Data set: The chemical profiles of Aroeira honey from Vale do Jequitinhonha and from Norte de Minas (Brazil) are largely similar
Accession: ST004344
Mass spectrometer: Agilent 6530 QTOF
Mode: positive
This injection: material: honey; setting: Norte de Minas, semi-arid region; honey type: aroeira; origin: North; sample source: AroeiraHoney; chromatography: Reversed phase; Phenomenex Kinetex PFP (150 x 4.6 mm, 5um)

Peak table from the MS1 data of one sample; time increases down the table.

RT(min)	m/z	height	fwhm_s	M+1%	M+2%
7.51	337.088	1.1e3	3	-	-
7.51	317.114	1.1e3	9	-	-
7.52	146.060	3.1e3	4	-	-
7.52	313.128	2.6e3	6	-	-
7.52	317.118	1.2e3	10	-	-
7.53	185.112	1.5e3	10	-	-
7.53	146.061	2.8e3	5	-	-
7.53	220.134	2.5e3	4	-	-
7.53	111.045	1.4e3	37	-	-
7.53	123.099	1.0e3	11	-	-
7.54	322.200	2.8e3	4	-	-
7.54	128.071	1.3e3	4	-	-
7.54	163.039	1.2e3	6	-	-
7.55	373.184	2.2e3	4	28	-
7.55	365.111	1.3e3	5	-	-
7.56	309.097	3.9e3	5	-	-
7.56	152.903	1.5e3	9	-	-
7.56	310.096	1.3e3	7	-	-
7.56	122.068	1.1e3	5	-	-
7.56	351.078	1.1e3	17	-	-
7.56	289.116	1.0e3	4	-	-
7.57	520.203	3.6e3	9	-	-
7.57	165.055	1.5e3	3	-	-
7.57	281.103	1.5e3	4	-	-
7.57	107.050	1.1e3	18	-	-
7.57	109.067	1.1e3	7	-	-
7.57	166.999	1.0e3	6	-	-
7.58	297.240	1.6e3	19	-	-
7.58	327.108	1.4e3	6	-	-
7.58	110.070	1.2e3	9	-	-
7.58	353.305	1.1e3	5	-	-
7.58	129.055	1.1e3	12	-	-
7.58	136.076	1.9e3	6	-	-
7.58	174.149	1.5e3	6	-	-
7.58	120.954	1.4e3	9	-	-
7.59	153.055	3.0e3	4	-	-
7.59	521.208	1.2e3	3	-	-
7.59	166.961	1.1e3	27	-	-
7.60	153.139	3.0e3	35	-	-
7.60	127.039	2.6e3	42	-	-
